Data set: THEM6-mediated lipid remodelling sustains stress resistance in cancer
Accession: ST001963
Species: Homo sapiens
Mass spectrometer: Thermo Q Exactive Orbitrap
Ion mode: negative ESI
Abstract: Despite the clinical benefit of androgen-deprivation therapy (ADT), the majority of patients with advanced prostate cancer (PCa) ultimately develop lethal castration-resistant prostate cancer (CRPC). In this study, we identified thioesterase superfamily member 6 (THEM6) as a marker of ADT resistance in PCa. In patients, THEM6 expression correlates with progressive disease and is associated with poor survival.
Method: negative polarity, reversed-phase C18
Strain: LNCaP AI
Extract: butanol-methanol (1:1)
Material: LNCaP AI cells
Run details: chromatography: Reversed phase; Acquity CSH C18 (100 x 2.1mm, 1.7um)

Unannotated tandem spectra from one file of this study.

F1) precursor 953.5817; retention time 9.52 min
++++ [> 50 %]:
96.9696
+++ [15–50 %]:
78.9589 743.6098 855.6010
++ [4–15 %]:
176.9363 194.9465
+ [≤ 4 %]:
113.0922 114.9431 166.1671 496.3605 660.7458

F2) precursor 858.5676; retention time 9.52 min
++++ [> 50 %]:
96.9697
+++ [15–50 %]:
78.9587
++ [4–15 %]:
281.2477
+ [≤ 4 %]:
798.5894

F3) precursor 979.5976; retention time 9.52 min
++++ [> 50 %]:
96.9697
+++ [15–50 %]:
78.9589
++ [4–15 %]:
107.9713 198.9179 216.9287 291.9454 443.7748 456.8575 460.1955 544.5085 769.6289 790.6206 793.0255 881.6160

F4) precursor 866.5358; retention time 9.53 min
++++ [> 50 %]:
305.2490
+++ [15–50 %]:
283.2639
++ [4–15 %]:
62.9936 144.1324 184.9212 281.2455 309.1558 317.7509 564.3480 747.1842 768.5535

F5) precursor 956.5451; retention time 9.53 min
++++ [> 50 %]:
96.9696
+++ [15–50 %]:
78.9588 176.9359
++ [4–15 %]:
194.9464 238.7386 746.5806
+ [≤ 4 %]:
130.0862 303.3098 347.2676 499.2172 619.7079 665.1945

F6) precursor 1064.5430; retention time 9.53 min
++++ [> 50 %]:
96.9696
+++ [15–50 %]:
78.9587 281.2503
++ [4–15 %]:
176.9362 198.9183 216.9265 545.0534 607.2266 868.5858

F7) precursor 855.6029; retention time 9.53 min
++++ [> 50 %]:
96.9696
+++ [15–50 %]:
78.9589
++ [4–15 %]:
743.6104

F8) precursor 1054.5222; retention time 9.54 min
++++ [> 50 %]:
96.9696
+++ [15–50 %]:
78.9587 194.9468
++ [4–15 %]:
176.9357 278.2286 551.5439 728.3393 858.5570

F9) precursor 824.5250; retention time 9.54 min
++++ [> 50 %]:
281.2488
+++ [15–50 %]:
307.2647 726.5467
++ [4–15 %]:
279.2334 403.2637 462.2984
+ [≤ 4 %]:
78.9587 96.9696 436.2834

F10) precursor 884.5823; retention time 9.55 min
++++ [> 50 %]:
96.9696
+++ [15–50 %]:
78.9588

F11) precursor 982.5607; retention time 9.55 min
++++ [> 50 %]:
96.9696
+++ [15–50 %]:
78.9588
++ [4–15 %]:
176.9365 194.9468

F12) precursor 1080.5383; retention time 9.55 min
++++ [> 50 %]:
96.9696
+++ [15–50 %]:
78.9587 176.9362 194.9469 884.5837
+ [≤ 4 %]:
937.9941 983.7203

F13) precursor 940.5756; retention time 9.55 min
++++ [> 50 %]:
152.9960 337.3120 755.5621
+++ [15–50 %]:
78.9588 96.9699 281.2493 473.3038 842.5948
++ [4–15 %]:
183.8702 253.2182 301.0743 315.1929 395.3217 411.2083 491.3152 550.8944 720.8866 736.7471 864.2285

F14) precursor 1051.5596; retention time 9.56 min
++++ [> 50 %]:
78.9588 96.9695 855.6080
+++ [15–50 %]:
743.6112
++ [4–15 %]:
82.8821 203.7967

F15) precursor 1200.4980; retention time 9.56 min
++++ [> 50 %]:
198.9182 216.9287
+++ [15–50 %]:
96.9694
++ [4–15 %]:
176.9355 194.9465 314.9051 812.7802 885.0038
+ [≤ 4 %]:
110.9852 158.9599

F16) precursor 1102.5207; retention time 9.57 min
++++ [> 50 %]:
198.9181 216.9289
+++ [15–50 %]:
78.9587 96.9697
++ [4–15 %]:
99.9056 176.9362 250.0791 340.0761 908.8824
+ [≤ 4 %]:
80.0738

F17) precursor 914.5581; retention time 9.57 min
++++ [> 50 %]:
152.9960 311.2955 729.5438
+++ [15–50 %]:
281.2485 447.2845 816.5779
++ [4–15 %]:
67.9413 78.9589 96.9695 159.9641 269.7391 283.2637 309.2800 541.6625

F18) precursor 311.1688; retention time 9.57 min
++++ [> 50 %]:
311.1691
+ [≤ 4 %]:
50.9132 91.0572 152.8797 159.0926 183.0128 187.0104 192.0639 267.0809

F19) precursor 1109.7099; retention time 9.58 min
++++ [> 50 %]:
152.9959
+++ [15–50 %]:
227.2020 253.2174 1109.7167
++ [4–15 %]:
78.9589 201.8418 281.2483 316.8030 382.7673 384.7245 435.2540

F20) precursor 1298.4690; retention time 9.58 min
++++ [> 50 %]:
216.9285
+++ [15–50 %]:
198.9182 314.9059
++ [4–15 %]:
96.9696 199.7913 296.8934 300.2848 312.3736 541.0373

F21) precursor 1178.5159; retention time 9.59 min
++++ [> 50 %]:
96.9696
+++ [15–50 %]:
194.9465 884.5831
++ [4–15 %]:
176.9360 215.0801 407.7843 416.0235 429.4420 760.2485 808.2954 846.7309 881.0742 1015.6774 1070.4062 1135.8939

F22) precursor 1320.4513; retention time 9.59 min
++++ [> 50 %]:
216.9287 300.8667 318.8774 336.8878
+++ [15–50 %]:
198.9188
++ [4–15 %]:
96.9697 126.1297 142.9806 146.8220 232.2672 238.9279 267.7183 979.2978

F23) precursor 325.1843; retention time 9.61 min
++++ [> 50 %]:
325.1846
+ [≤ 4 %]:
54.9601 55.9159 61.9360 64.9334 183.0116

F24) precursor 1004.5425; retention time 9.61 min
++++ [> 50 %]:
78.9586 96.9695 198.9180 216.9290
++ [4–15 %]:
74.8913 177.7929 334.7436 685.9990 935.9186 997.3570

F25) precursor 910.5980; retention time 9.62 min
++++ [> 50 %]:
96.9696
+++ [15–50 %]:
78.9588
++ [4–15 %]:
281.2490

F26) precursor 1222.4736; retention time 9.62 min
++++ [> 50 %]:
300.8656 318.8761
+++ [15–50 %]:
99.9452 172.0379 216.9284 287.0202 300.8043 318.1115 336.8867 465.7133 475.0491 629.7294 688.6925 1194.8788

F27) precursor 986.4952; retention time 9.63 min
++++ [> 50 %]:
305.2489
+++ [15–50 %]:
96.9695 283.2640 768.5599 888.5162
++ [4–15 %]:
78.9588 198.9178 480.3076
+ [≤ 4 %]:
293.7469 300.3469

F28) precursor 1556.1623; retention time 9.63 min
++++ [> 50 %]:
305.2492 768.5591
+++ [15–50 %]:
283.2653
++ [4–15 %]:
270.2209 359.3918
+ [≤ 4 %]:
218.6631 244.2227 261.3435

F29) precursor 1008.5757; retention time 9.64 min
++++ [> 50 %]:
96.9696
+++ [15–50 %]:
78.9587
++ [4–15 %]:
176.9359 194.9465 305.2478
+ [≤ 4 %]:
283.2640 910.5905

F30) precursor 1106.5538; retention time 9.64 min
++++ [> 50 %]:
96.9696
+++ [15–50 %]:
78.9586 176.9362 194.9466 305.2490 910.5956
++ [4–15 %]:
198.9185 300.8669 525.2667 615.1738 768.5550
+ [≤ 4 %]:
243.1647 594.8155

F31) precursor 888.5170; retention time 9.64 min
++++ [> 50 %]:
305.2489
+++ [15–50 %]:
96.9696 283.2650 768.5573
++ [4–15 %]:
545.4832
+ [≤ 4 %]:
78.9587 109.0028 284.2765 447.2513 541.6987 587.5024

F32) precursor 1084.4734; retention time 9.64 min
++++ [> 50 %]:
305.2498 888.5250
+++ [15–50 %]:
96.9696 152.9958 198.9179 216.9283 283.2639 768.5604
++ [4–15 %]:
78.9587 111.0916 130.9419 288.3304 314.3655 385.8886 431.9352 607.3087 958.9490

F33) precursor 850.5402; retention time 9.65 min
++++ [> 50 %]:
307.2646
+++ [15–50 %]:
752.5640
++ [4–15 %]:
462.2991

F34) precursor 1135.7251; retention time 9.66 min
++++ [> 50 %]:
152.9960
+++ [15–50 %]:
253.2167 281.2491 407.2199 1135.7241
++ [4–15 %]:
78.9587 205.8352 389.2096 435.2490 634.3585 671.4641 907.5754

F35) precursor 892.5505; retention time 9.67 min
++++ [> 50 %]:
305.2489
+++ [15–50 %]:
309.2804 331.2651 794.5719
++ [4–15 %]:
283.2656
+ [≤ 4 %]:
78.9588 196.0381 506.3266

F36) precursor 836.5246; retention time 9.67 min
++++ [> 50 %]:
291.2330 305.2487
+++ [15–50 %]:
283.2639 738.5450 768.5561
++ [4–15 %]:
130.0117 153.1430 183.8146 208.1229 281.2463 282.2521 380.8133

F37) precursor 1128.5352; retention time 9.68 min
++++ [> 50 %]:
198.9182 216.9284
+++ [15–50 %]:
78.9586 96.9696
++ [4–15 %]:
79.9043 206.9521 300.8651 478.2575 650.6198 735.6897 893.4981

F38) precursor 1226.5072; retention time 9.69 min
++++ [> 50 %]:
198.9184 216.9286
+++ [15–50 %]:
96.9696
++ [4–15 %]:
190.1805 255.1873 255.8353 314.9035 366.7686 540.4241 614.0350 740.1514

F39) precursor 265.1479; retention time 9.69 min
++++ [> 50 %]:
265.1481
+++ [15–50 %]:
96.9601
+ [≤ 4 %]:
134.9635 161.9214

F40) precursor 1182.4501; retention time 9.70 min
++++ [> 50 %]:
888.5240
+++ [15–50 %]:
96.9696 120.0001 136.9544 155.0609 216.9286 305.2496 545.9794 768.5532 896.0282 1127.1859 1127.4275 1175.4288

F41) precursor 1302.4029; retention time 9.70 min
++++ [> 50 %]:
248.9266 300.8651 305.2475 315.0040 318.8761 768.5563 921.1511
+++ [15–50 %]:
121.0557 217.7446

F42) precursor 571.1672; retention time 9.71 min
++++ [> 50 %]:
473.1901
++ [4–15 %]:
474.1946 491.2021
+ [≤ 4 %]:
78.9587

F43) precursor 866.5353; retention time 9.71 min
++++ [> 50 %]:
305.2489
+++ [15–50 %]:
283.2643 768.5580
++ [4–15 %]:
480.3098

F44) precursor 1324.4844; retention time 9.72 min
++++ [> 50 %]:
216.9283
+++ [15–50 %]:
198.9182
++ [4–15 %]:
96.9693 158.9057 177.0401 314.9053 315.7472 410.0973 431.2032 509.9418 656.5217 669.2678 934.3532 936.7192 989.9224 1034.9995

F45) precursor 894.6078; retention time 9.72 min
++++ [> 50 %]:
96.9696
+++ [15–50 %]:
78.9586
++ [4–15 %]:
274.7373 305.2488 306.2524 427.4166
+ [≤ 4 %]:
81.0028 91.0933 116.9547 499.1622 665.2272

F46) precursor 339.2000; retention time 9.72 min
++++ [> 50 %]:
339.1999
+ [≤ 4 %]:
75.0179 84.9275 93.0497 101.8519

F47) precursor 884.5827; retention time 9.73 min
++++ [> 50 %]:
96.9696
+++ [15–50 %]:
78.9587
++ [4–15 %]:
281.2477 307.2638 309.2820

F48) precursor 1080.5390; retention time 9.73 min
++++ [> 50 %]:
96.9696
+++ [15–50 %]:
78.9586 176.9363 194.9462 884.5767
++ [4–15 %]:
358.9942 498.7903 1052.9789
+ [≤ 4 %]:
202.8950

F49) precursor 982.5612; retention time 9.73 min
++++ [> 50 %]:
96.9696
+++ [15–50 %]:
78.9586
++ [4–15 %]:
176.9354 194.9470
+ [≤ 4 %]:
102.9338 406.7246 641.3616

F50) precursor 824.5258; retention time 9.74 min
++++ [> 50 %]:
279.2334
+++ [15–50 %]:
281.2487 307.2651 726.5475
++ [4–15 %]:
78.9587 96.9697 132.1172 434.2961 464.3140 794.0734
+ [≤ 4 %]:
118.8436 170.8350 196.0388

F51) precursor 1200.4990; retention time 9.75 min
++++ [> 50 %]:
96.9696 198.9182 216.9279
+++ [15–50 %]:
512.2297 712.6722 908.1968
++ [4–15 %]:
131.0046 204.1270 527.0424 531.6609 725.0927
